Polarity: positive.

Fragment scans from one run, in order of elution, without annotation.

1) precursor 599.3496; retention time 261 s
95.0805 5; 125.0941 6; 133.0901 7; 145.1032 6; 149.0962 6; 193.1296 9; 199.1321 13; 211.0933 6; 215.1304 9; 239.1611 7; 267.1506 5; 277.2159 12; 295.2190 5; 321.2398 10; 500.2861 6; 520.3097 10; 569.3259 6; 578.3389 5; 596.3524 34; 596.8398 26; 597.3215 17; 599.3513 100

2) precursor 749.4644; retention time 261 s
89.0567 3; 131.0716 3; 133.0909 3; 157.1029 3; 162.1016 2; 199.1331 3; 227.1562 3; 235.1249 2; 321.2352 2; 380.2068 3; 427.1998 3; 591.3317 3; 592.3351 2; 662.3901 2; 712.3984 2; 745.9150 2; 746.4086 4; 746.9022 3; 747.3107 2; 747.4048 7; 747.4434 11; 749.4664 100

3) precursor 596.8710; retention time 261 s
89.0599 43; 117.0791 18; 133.0983 16; 165.0896 15; 173.1188 15; 177.1148 32; 199.1306 33; 239.1604 28; 277.2165 16; 321.2434 21; 340.2583 15; 405.2117 14; 428.2642 15; 432.2524 17; 508.2859 33; 520.3335 17; 570.3430 38; 593.3286 17; 594.3218 18; 594.3662 15; 595.2740 16; 595.3426 100

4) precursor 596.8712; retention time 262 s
89.0607 32; 133.0845 53; 167.0645 23; 177.1121 40; 187.1307 25; 199.1343 74; 213.1456 24; 215.1264 36; 231.1058 24; 239.1614 43; 277.2160 25; 295.2228 24; 321.1713 19; 321.2415 19; 500.2869 19; 520.2961 31; 570.3499 39; 570.8519 25; 593.3235 22; 593.3527 22; 594.3216 37; 595.3502 100

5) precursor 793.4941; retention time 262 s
153.1374 3; 184.0663 3; 268.1288 3; 301.1142 3; 369.1708 3; 371.1797 4; 381.2240 3; 433.2599 3; 467.2402 3; 509.2421 4; 567.2780 3; 635.3564 3; 729.9290 3; 789.4103 7; 789.5074 3; 790.3783 3; 790.4388 3; 791.3668 3; 791.4447 12; 791.4787 11; 791.9131 3; 793.4896 100

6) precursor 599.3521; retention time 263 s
89.0603 6; 101.0589 5; 109.1035 4; 133.0862 9; 135.0807 6; 137.0222 4; 155.1088 5; 173.0895 4; 187.1366 4; 199.1329 20; 207.0545 5; 227.1293 5; 277.2191 10; 339.2605 7; 508.2897 5; 570.3503 4; 596.3434 36; 596.8566 7; 597.3171 9; 597.3826 7; 597.8497 5; 599.3508 100

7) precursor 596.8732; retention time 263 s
89.0615 20; 109.1050 19; 149.1296 15; 177.1136 26; 195.0597 15; 195.1255 16; 199.1325 100; 239.1648 32; 259.1540 16; 277.2183 17; 287.1831 14; 295.2267 22; 379.2113 16; 409.2107 15; 453.2593 16; 500.2836 23; 520.3044 19; 593.3581 15; 594.3207 26; 594.3511 23; 595.2850 23; 595.3454 79

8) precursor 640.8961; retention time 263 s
133.0871 41; 199.1340 99; 215.1235 32; 221.1391 31; 227.1630 31; 239.1665 58; 329.1682 32; 339.2501 61; 476.7696 35; 531.2792 38; 552.3099 28; 553.2947 29; 564.3250 44; 564.8375 34; 614.3708 71; 637.2886 27; 637.3550 36; 637.3839 36; 638.3292 30; 638.4189 29; 638.8427 40; 639.3386 100

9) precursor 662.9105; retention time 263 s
89.0573 34; 133.0862 32; 195.1047 27; 233.1245 26; 239.1664 61; 277.2178 46; 337.2008 27; 526.3170 29; 533.3214 27; 566.3229 46; 586.3414 66; 586.8466 32; 603.3440 26; 636.3795 44; 644.3815 28; 648.3543 27; 659.3486 44; 659.3999 56; 660.3781 49; 660.4147 59; 661.3592 100; 661.4072 86

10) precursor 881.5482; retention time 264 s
90.0644 5; 147.0901 5; 202.1116 5; 215.1361 6; 239.1618 6; 285.0210 6; 304.0887 5; 391.1727 6; 465.2235 6; 471.2533 6; 474.2115 5; 499.3024 7; 519.2936 7; 519.3326 5; 595.2393 6; 685.3549 5; 724.4291 5; 801.4283 5; 877.4371 7; 878.4904 10; 879.4656 18; 881.5453 100

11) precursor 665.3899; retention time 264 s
87.0463 3; 133.0811 5; 133.1014 3; 177.1093 5; 199.1352 4; 215.1245 4; 239.1611 6; 277.2164 5; 321.2535 3; 339.2534 4; 351.1817 3; 566.3304 4; 586.3438 8; 636.3985 6; 645.3329 4; 645.3853 3; 661.8678 4; 662.3832 34; 662.8852 19; 663.3892 21; 663.8753 6; 665.3893 100

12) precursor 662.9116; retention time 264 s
89.0622 43; 137.0973 22; 163.0715 26; 177.1136 23; 199.1310 44; 215.1265 22; 227.1823 28; 239.1587 45; 277.2150 46; 317.1750 21; 321.2430 37; 331.2089 20; 349.1898 24; 365.1622 22; 493.2605 31; 566.3223 39; 636.3935 24; 659.3693 25; 659.3931 21; 660.3385 36; 660.3989 44; 661.3819 100

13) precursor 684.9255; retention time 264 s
133.0826 88; 179.1009 41; 193.1253 37; 199.1297 55; 215.1288 100; 223.1792 41; 239.1567 95; 251.0789 44; 259.2050 43; 275.1481 46; 322.2486 43; 379.1682 43; 429.2178 38; 453.2047 36; 509.2941 44; 525.2778 36; 608.3494 68; 664.8884 50; 669.3441 45; 681.3715 59; 682.3624 76; 683.3815 96

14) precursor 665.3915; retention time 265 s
87.0460 7; 155.1029 7; 163.1130 7; 173.1175 9; 177.1108 15; 189.1192 7; 199.1290 13; 213.1194 7; 245.1398 7; 321.2494 8; 339.2439 11; 482.2950 9; 498.3030 11; 566.3281 24; 625.3436 9; 662.3845 30; 662.8755 21; 663.3227 11; 663.3735 30; 663.4072 22; 663.8746 7; 665.3889 100

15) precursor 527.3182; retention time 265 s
89.0572 6; 125.0963 6; 127.1079 6; 135.1229 6; 143.1041 5; 155.1086 12; 165.0882 8; 211.0973 5; 215.1271 6; 219.0573 5; 251.0672 5; 277.0975 5; 290.1756 5; 363.2288 5; 371.2095 5; 395.2158 5; 489.3408 5; 524.3555 5; 524.7841 6; 525.2607 11; 525.2985 16; 527.3193 100

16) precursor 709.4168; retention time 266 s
89.0599 6; 177.0997 11; 199.1321 18; 201.1204 6; 250.1438 8; 277.2148 8; 307.1848 10; 321.2392 12; 361.2741 7; 525.2902 7; 593.2877 8; 600.3240 6; 630.3584 10; 666.3750 6; 689.4164 9; 706.4014 27; 706.4391 27; 706.9420 15; 707.3679 23; 707.4228 18; 707.9102 14; 709.4189 100

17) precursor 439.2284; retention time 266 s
79.0603 8; 95.0879 7; 127.1063 6; 189.0449 10; 202.1080 9; 204.1290 7; 209.1216 6; 221.0851 6; 233.1416 6; 243.1940 7; 264.1590 12; 281.1447 8; 312.1322 6; 323.1718 6; 419.2180 6; 420.2713 6; 423.1050 9; 423.1301 11; 436.2907 10; 437.2614 23; 437.7274 7; 439.2288 100

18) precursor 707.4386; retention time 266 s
109.0647 34; 133.0840 47; 143.1076 34; 159.0447 39; 165.0549 44; 199.1332 41; 200.1341 37; 201.1127 40; 215.1238 45; 239.1632 66; 295.2241 34; 309.1974 37; 321.2379 53; 368.2128 37; 395.2396 32; 610.8614 34; 678.3606 35; 680.9199 50; 689.3976 41; 702.4218 35; 704.4445 66; 705.4232 100

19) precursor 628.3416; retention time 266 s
169.1190 11; 175.0980 17; 189.1077 13; 199.1261 11; 201.1123 12; 202.1158 10; 215.1235 29; 245.1516 12; 257.0646 10; 319.1045 10; 569.3058 11; 585.3405 10; 597.3389 13; 609.3533 15; 625.0304 11; 625.2888 18; 625.3279 27; 625.8304 19; 625.8806 11; 626.2897 26; 626.3276 18; 628.3333 100

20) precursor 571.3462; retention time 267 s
89.0602 7; 125.0979 7; 155.1010 4; 187.1318 3; 209.1181 4; 215.1324 5; 227.1264 4; 319.2126 3; 323.1807 5; 325.1657 4; 366.2163 3; 381.1482 3; 415.2306 3; 416.2358 4; 428.8027 3; 568.2759 4; 568.3248 9; 568.3784 4; 568.8120 4; 569.2597 20; 569.3186 10; 571.3443 100

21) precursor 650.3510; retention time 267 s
99.0451 19; 121.0777 12; 125.0951 13; 133.0863 13; 199.1261 16; 202.1143 12; 209.0850 13; 209.1188 13; 215.1256 25; 245.1442 26; 263.0811 12; 309.2043 16; 373.2001 11; 440.2162 11; 537.2509 12; 611.3585 11; 647.3395 45; 647.4072 26; 647.8517 25; 648.3389 41; 648.3955 30; 650.3491 100

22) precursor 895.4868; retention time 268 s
127.1150 3; 139.0733 4; 216.1261 3; 220.0389 3; 257.0790 3; 446.2783 4; 488.2322 3; 489.2395 3; 549.2697 3; 567.3207 3; 645.3538 3; 719.3910 3; 861.4040 3; 882.9068 3; 891.5442 5; 892.4232 5; 892.4611 4; 892.5401 6; 893.3256 4; 893.4685 10; 893.5246 9; 895.4896 100

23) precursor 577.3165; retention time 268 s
89.0577 28; 125.0947 48; 133.0853 25; 143.1069 27; 177.0864 20; 187.1317 56; 189.1080 21; 191.1447 19; 199.1337 27; 215.1267 58; 240.1047 21; 258.1553 19; 379.2122 20; 423.1991 19; 437.2516 23; 461.2437 19; 521.3065 26; 557.3235 20; 574.3304 42; 574.8134 32; 575.3149 100; 575.8093 21

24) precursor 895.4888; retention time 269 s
133.0894 3; 139.1093 3; 173.1382 3; 178.0513 3; 229.1436 6; 341.0976 4; 455.2697 3; 497.2749 3; 501.2715 3; 527.3024 3; 556.1579 3; 565.3000 4; 577.2534 3; 589.2672 3; 603.2997 3; 891.4919 4; 892.4249 4; 892.5189 3; 893.4096 3; 893.5176 10; 893.5749 3; 895.4848 100

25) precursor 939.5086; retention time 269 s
215.1265 9; 223.1010 2; 259.1599 3; 316.1575 2; 367.1732 3; 405.1738 3; 420.1727 2; 439.2293 2; 451.2228 2; 459.2323 2; 472.0988 3; 478.2462 3; 597.3070 3; 627.2928 4; 758.2885 2; 887.1857 3; 935.4767 4; 935.5580 6; 936.5033 3; 937.4973 9; 937.5599 9; 939.5120 100

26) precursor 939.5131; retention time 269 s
215.1277 6; 292.0857 2; 330.1376 2; 339.1399 2; 342.1165 2; 352.0665 3; 353.1521 2; 406.2252 2; 419.2261 3; 419.2651 2; 425.1789 2; 429.2228 2; 465.2552 4; 540.2303 3; 567.2690 2; 935.4258 2; 935.5004 3; 935.5675 4; 936.5690 7; 937.5350 4; 937.6039 4; 939.5126 100

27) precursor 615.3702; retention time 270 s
97.0988 6; 125.0953 5; 171.0998 7; 207.0879 5; 209.1177 6; 215.1298 20; 216.1263 5; 245.9325 6; 254.1116 5; 283.1652 7; 287.1470 7; 299.1382 6; 306.1585 5; 463.1937 5; 493.2579 5; 494.3312 6; 561.3737 7; 576.8566 5; 612.3033 18; 613.3288 26; 613.8152 7; 615.3680 100

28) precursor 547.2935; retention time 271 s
89.0593 13; 97.1028 13; 99.0392 11; 125.0931 24; 137.0943 14; 151.1126 12; 189.1111 17; 199.1273 12; 215.1268 68; 221.1366 13; 259.1510 20; 303.1854 12; 317.1841 12; 337.2487 12; 359.1718 15; 387.1952 11; 527.2987 12; 544.2932 27; 544.7965 15; 545.3057 46; 545.3442 45; 547.2883 100

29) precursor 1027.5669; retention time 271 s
143.1066 3; 188.1135 2; 215.1246 3; 216.1241 2; 384.1994 2; 440.2459 2; 545.2799 2; 607.2537 2; 621.3191 3; 621.3939 2; 839.4531 2; 840.4499 3; 874.9460 2; 974.9918 2; 1023.4950 3; 1023.5444 4; 1023.6208 5; 1024.4635 2; 1024.5371 3; 1024.6074 3; 1025.5745 3; 1027.5647 100

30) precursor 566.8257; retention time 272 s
121.0767 9; 125.0958 12; 133.0871 13; 134.0879 12; 157.1225 11; 161.0618 9; 177.1140 13; 183.1030 9; 199.1312 14; 215.1266 100; 259.1560 11; 323.1897 11; 367.2071 8; 407.2174 9; 436.2629 8; 447.2789 8; 464.2559 9; 505.3102 8; 549.3273 11; 563.3691 52; 564.3564 39; 565.2877 14

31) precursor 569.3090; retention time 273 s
81.0726 5; 89.0589 9; 125.0966 12; 133.0839 6; 151.1151 5; 171.1024 5; 177.0908 5; 189.1127 17; 197.1190 7; 215.1260 43; 259.1550 4; 301.1623 6; 303.1838 7; 335.1862 4; 551.3093 5; 553.3360 5; 566.2899 21; 566.3724 6; 566.7965 9; 567.3117 20; 567.8067 6; 569.3035 100

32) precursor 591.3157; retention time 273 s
83.0844 5; 95.0825 5; 121.0635 6; 125.0939 12; 133.0836 7; 177.1146 5; 189.1102 7; 199.0980 6; 215.1267 66; 216.1337 18; 227.1310 5; 259.1489 6; 277.1003 6; 477.2553 7; 487.2783 6; 523.3082 8; 534.2637 5; 588.3165 16; 588.3859 7; 588.8176 14; 589.3373 29; 591.3179 100

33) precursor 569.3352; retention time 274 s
97.0989 10; 121.0754 10; 125.0971 16; 153.0905 13; 177.1109 19; 189.1131 14; 197.1165 10; 215.1280 100; 216.1305 13; 219.1035 12; 259.1536 15; 303.1764 31; 383.2044 14; 391.2365 13; 549.3058 13; 551.3209 12; 566.2483 11; 566.3129 26; 566.3666 18; 566.8254 17; 567.2670 18; 567.3142 63

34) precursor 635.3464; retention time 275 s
125.0965 15; 133.0866 12; 139.0794 5; 177.1157 5; 189.1106 9; 197.1149 6; 199.1289 5; 215.1263 49; 216.1310 10; 227.1253 11; 259.1536 7; 293.2071 7; 303.1865 5; 411.2186 5; 427.2654 5; 475.2508 6; 537.2779 7; 539.3031 7; 632.3459 9; 632.8425 16; 633.3588 27; 635.3459 100

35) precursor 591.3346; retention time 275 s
89.0591 13; 125.0974 20; 135.0775 10; 187.1053 10; 189.1119 18; 197.1158 12; 199.1335 19; 215.1252 100; 216.1295 25; 245.1456 12; 277.1757 14; 285.1702 11; 303.1751 12; 369.2252 11; 519.2845 11; 573.3357 12; 577.3192 12; 588.3049 11; 588.3610 15; 588.8091 27; 588.8456 15; 589.3327 40

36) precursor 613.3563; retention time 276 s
95.0845 10; 125.0944 17; 133.0828 12; 162.0951 8; 171.1006 13; 189.1117 13; 197.1167 18; 215.1275 100; 216.1273 13; 223.1332 14; 229.1456 11; 241.1415 11; 245.1378 12; 259.1536 9; 347.1953 11; 475.2891 9; 508.2787 11; 599.3500 9; 610.2959 24; 610.3262 33; 610.8345 33; 611.3414 49

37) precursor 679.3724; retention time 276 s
117.0752 4; 133.0861 4; 171.0984 5; 189.1145 4; 197.1141 4; 207.0588 4; 215.1262 52; 241.1433 5; 251.1363 4; 259.1548 7; 303.1761 5; 320.2297 4; 335.1135 4; 451.2589 4; 549.3027 5; 585.3477 4; 659.3483 10; 676.3558 24; 676.8872 26; 677.3997 17; 677.4650 5; 679.3731 100

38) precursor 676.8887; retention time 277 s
87.0427 13; 121.0757 22; 133.0848 19; 159.1133 12; 165.0914 12; 175.1100 11; 177.1148 17; 199.1321 17; 215.1273 100; 216.1276 24; 227.1283 19; 237.1749 11; 259.1543 16; 303.1745 12; 321.1901 11; 387.1965 13; 471.2737 11; 673.3922 14; 674.3627 11; 675.2595 14; 675.3832 39; 676.8893 55

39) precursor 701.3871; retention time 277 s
121.0763 5; 131.0689 3; 171.1374 5; 177.1103 7; 187.1294 4; 189.1116 4; 197.1125 4; 199.1294 4; 215.1258 33; 216.1290 5; 251.1383 4; 259.1541 11; 347.2172 4; 596.3349 6; 681.8661 4; 685.3883 4; 697.4075 4; 698.3733 18; 698.8968 29; 699.3706 17; 699.4054 22; 701.3818 100

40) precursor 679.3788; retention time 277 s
89.0609 5; 121.0739 6; 125.0907 5; 133.0850 8; 135.1189 5; 177.1122 5; 189.1099 11; 197.1221 7; 199.1329 10; 215.1255 50; 259.1526 12; 349.1958 7; 467.7893 5; 617.3907 5; 659.8911 8; 675.8511 7; 676.3774 13; 676.8884 15; 677.3204 6; 677.3860 21; 677.8511 6; 679.3724 100

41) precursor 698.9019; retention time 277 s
87.0457 9; 121.0768 16; 125.0956 12; 133.0871 14; 153.0945 8; 197.1119 8; 215.1271 100; 251.0798 10; 259.1505 11; 300.1550 11; 303.1806 13; 349.1933 8; 537.2913 9; 596.8165 8; 655.8477 8; 687.3704 8; 695.3789 23; 696.4294 13; 696.4824 8; 697.3138 10; 697.3514 23; 698.9019 23

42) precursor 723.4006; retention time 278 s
95.0828 7; 121.0760 9; 133.0844 7; 171.1365 7; 177.1151 8; 215.1274 54; 245.1311 10; 274.2760 7; 321.2038 10; 401.1847 7; 409.2318 8; 431.2299 7; 453.1806 9; 479.3105 8; 703.4139 8; 720.4030 23; 720.4603 12; 720.9162 33; 721.4151 27; 721.4954 9; 721.8846 15; 723.3984 100

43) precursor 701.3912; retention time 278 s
89.0627 9; 99.0448 9; 135.0818 10; 177.1112 10; 189.1060 10; 190.1112 8; 199.1348 9; 215.1270 60; 216.1298 20; 384.1826 7; 387.2353 8; 470.2601 10; 593.8578 7; 596.3670 9; 681.3809 12; 684.4082 10; 698.3578 18; 698.4226 10; 698.9027 31; 699.3787 31; 699.4060 36; 701.3823 100

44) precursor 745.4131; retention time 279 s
125.0986 15; 137.0949 10; 151.1185 14; 197.1196 11; 215.1257 63; 231.1445 10; 295.1658 11; 312.0717 12; 321.2332 11; 433.2159 11; 437.2651 13; 477.2594 11; 498.2481 12; 695.3833 11; 736.9413 12; 739.4255 12; 741.9360 13; 742.3870 16; 742.9303 51; 743.4000 23; 743.4507 29; 745.4136 100

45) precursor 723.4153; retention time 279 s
87.0427 23; 94.0600 20; 129.0712 24; 133.0867 32; 149.0955 21; 184.0719 22; 199.1338 27; 215.1249 100; 216.1355 38; 296.1090 24; 303.1714 34; 335.2168 34; 408.2492 20; 489.1720 22; 653.4223 24; 719.4290 23; 720.3804 36; 720.4627 63; 720.9001 52; 721.4094 67; 721.4834 30; 721.8989 21

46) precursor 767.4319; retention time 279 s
133.0849 36; 166.0119 16; 215.1239 83; 216.1426 20; 217.1371 32; 227.1394 20; 271.1588 19; 333.2097 18; 335.2230 70; 337.2353 22; 389.7330 22; 455.1263 18; 509.2806 29; 674.4056 16; 715.3815 19; 763.4258 24; 764.4174 27; 764.9471 28; 764.9865 17; 765.4505 75; 765.9274 19; 767.4248 100

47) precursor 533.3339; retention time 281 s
83.0860 34; 89.0615 23; 157.0891 27; 189.1121 21; 203.1222 22; 217.1445 26; 229.1404 24; 245.1386 38; 283.1647 21; 345.2278 29; 355.2093 37; 369.2208 31; 373.2219 74; 387.2425 68; 393.2159 21; 515.3146 100; 516.3192 26; 517.3343 25; 518.3160 52; 530.8058 22; 531.2917 95; 531.3630 51

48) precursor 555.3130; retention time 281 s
80.0622 10; 135.0821 11; 171.1004 8; 209.1457 9; 215.1293 15; 227.1223 7; 245.1395 10; 249.1477 9; 255.0783 8; 267.2002 8; 277.2124 7; 381.2190 7; 395.2292 8; 415.2315 7; 436.2634 7; 437.2334 7; 511.3259 7; 552.2771 7; 552.3163 17; 553.2383 13; 553.3284 29; 555.3159 100

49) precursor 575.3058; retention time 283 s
125.0967 48; 133.0854 59; 171.1033 43; 189.1122 27; 213.1114 33; 227.1272 100; 228.1271 31; 369.1938 28; 383.2222 24; 387.2058 69; 397.2174 34; 401.2196 93; 415.2402 27; 439.2697 27; 522.2731 22; 539.2856 61; 557.2965 74; 558.2898 34; 572.3317 37; 573.3037 77; 573.3593 56; 575.3081 75

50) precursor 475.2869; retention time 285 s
95.0825 3; 99.0436 4; 107.0868 3; 133.0835 2; 133.1032 3; 169.1212 3; 171.1366 5; 183.0994 3; 187.0283 2; 201.1569 2; 253.2213 2; 277.1375 2; 317.1733 2; 332.1745 2; 345.1844 2; 449.2381 2; 455.2614 2; 457.2562 3; 472.2697 2; 473.2480 12; 473.3103 8; 475.2868 100

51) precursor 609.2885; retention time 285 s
89.0600 19; 125.0934 10; 189.1180 7; 199.1400 13; 209.0666 7; 227.1233 9; 283.1473 11; 289.1843 8; 307.1552 8; 325.1703 11; 369.2259 8; 435.2052 7; 437.2118 8; 529.2949 7; 606.3494 19; 606.4042 15; 606.8391 11; 607.2023 7; 607.2573 9; 607.2977 9; 607.3634 23; 609.2887 100

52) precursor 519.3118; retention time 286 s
97.0991 5; 121.0637 5; 125.0974 7; 133.0878 7; 149.0975 7; 149.1304 5; 171.1348 5; 177.1116 6; 179.1130 5; 211.1046 5; 213.1287 5; 217.1446 7; 311.1778 5; 317.1537 5; 359.2475 12; 403.2372 6; 461.2765 5; 501.3188 8; 502.3503 6; 517.2905 30; 517.7833 12; 519.3156 100

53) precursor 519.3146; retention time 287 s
125.0956 4; 167.0709 4; 168.0889 3; 215.1248 4; 219.1402 5; 233.0730 4; 251.1601 4; 259.1275 3; 263.1599 3; 319.1732 4; 323.2578 7; 333.1729 3; 358.2653 4; 359.2445 4; 363.2171 4; 422.1743 3; 460.3012 3; 516.2925 4; 516.7830 4; 517.2833 20; 517.3164 30; 519.3154 100

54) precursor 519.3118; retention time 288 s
89.0586 4; 125.0571 4; 125.0982 4; 133.0880 9; 135.0815 3; 161.1331 3; 197.1228 3; 215.1253 5; 261.1563 3; 291.2009 4; 293.2043 5; 359.2256 3; 375.1976 4; 387.8769 3; 429.2001 3; 452.2608 3; 461.2829 3; 503.3321 5; 516.3102 4; 517.3120 27; 517.7842 5; 519.3154 100

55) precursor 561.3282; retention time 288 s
89.0606 19; 125.0947 34; 171.1016 18; 171.1389 46; 189.1106 36; 199.1329 23; 213.1127 27; 227.1284 63; 245.1392 37; 355.2042 25; 373.2165 67; 387.2365 32; 401.2192 39; 415.2397 19; 525.3028 38; 526.3110 18; 543.3143 80; 544.3204 28; 558.3687 18; 559.3223 43; 559.3643 42; 561.3327 100

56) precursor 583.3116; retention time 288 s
89.0584 9; 99.0458 3; 125.0949 3; 171.1376 11; 187.1325 3; 199.1315 11; 215.1265 4; 227.1283 3; 251.0824 3; 259.1466 3; 370.2292 3; 395.2070 5; 397.2155 3; 409.2070 5; 415.2460 2; 496.2581 3; 563.3572 3; 580.3107 5; 580.3516 5; 580.8173 5; 581.3092 10; 583.3098 100

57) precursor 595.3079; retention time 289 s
89.0608 7; 97.1016 11; 109.1002 8; 123.0793 8; 133.0838 9; 171.1382 9; 199.1279 7; 215.1323 10; 216.1323 9; 303.1784 6; 305.2071 7; 407.1989 12; 409.2185 9; 447.2867 7; 577.3441 7; 579.2571 8; 591.8549 11; 592.3307 15; 592.4099 10; 593.3307 19; 593.3727 15; 595.3104 100

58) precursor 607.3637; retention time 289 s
89.0576 9; 121.0698 6; 133.0858 5; 163.1133 6; 171.1311 5; 177.1123 10; 189.0936 5; 199.1324 14; 200.1379 5; 215.1224 13; 229.1447 5; 261.1884 6; 329.1943 6; 351.2173 5; 405.2247 5; 445.2427 5; 477.3136 6; 604.3472 11; 604.8389 6; 605.3294 47; 605.8296 36; 607.3610 100

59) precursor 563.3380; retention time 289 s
125.0961 10; 189.1096 10; 213.1088 8; 215.1279 7; 227.1246 19; 277.1790 6; 277.2149 9; 323.2611 9; 355.2170 7; 369.2329 8; 373.2224 7; 377.2253 6; 387.2425 9; 397.2232 6; 401.2151 13; 525.3006 10; 543.3129 8; 554.3272 6; 560.3731 11; 561.3387 63; 561.8113 8; 563.3439 100

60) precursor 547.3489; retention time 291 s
125.0889 18; 143.1059 26; 171.1006 21; 189.1123 39; 193.1211 27; 215.1298 20; 217.1453 45; 245.1376 48; 275.2066 20; 359.2436 42; 360.2397 21; 369.2255 36; 371.2250 18; 387.2346 98; 388.2384 31; 399.2346 16; 511.3168 36; 512.3281 23; 529.3416 96; 530.3348 18; 544.3201 20; 545.3377 100

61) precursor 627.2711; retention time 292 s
125.0960 17; 149.0950 11; 199.1314 12; 213.1274 14; 215.1246 18; 217.1104 11; 223.1316 12; 227.0594 18; 227.1264 29; 245.0662 20; 259.1379 11; 263.0829 11; 287.9484 13; 441.2508 12; 457.1758 15; 607.3470 13; 624.0347 71; 624.3567 12; 624.8274 16; 625.0177 12; 625.3265 30; 627.2733 100

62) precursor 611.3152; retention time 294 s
123.0782 29; 125.0947 35; 157.1038 25; 161.1346 26; 177.1109 37; 199.1420 24; 211.1372 34; 215.1232 25; 227.1261 48; 277.2119 24; 303.1943 24; 423.1995 100; 424.2090 44; 437.2124 61; 553.3298 28; 555.3721 25; 575.3621 33; 593.3182 33; 593.3563 28; 608.3456 54; 609.3250 82; 609.3790 74

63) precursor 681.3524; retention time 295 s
89.0594 12; 93.0683 10; 107.0829 10; 177.1181 13; 189.1142 14; 199.1313 10; 215.1257 31; 227.1259 13; 275.2012 13; 336.2249 11; 351.1918 10; 423.2276 10; 493.2653 10; 653.3745 10; 677.8713 12; 678.3354 15; 678.3864 17; 678.8850 10; 679.3193 33; 679.3999 54; 679.4545 44; 681.3468 100
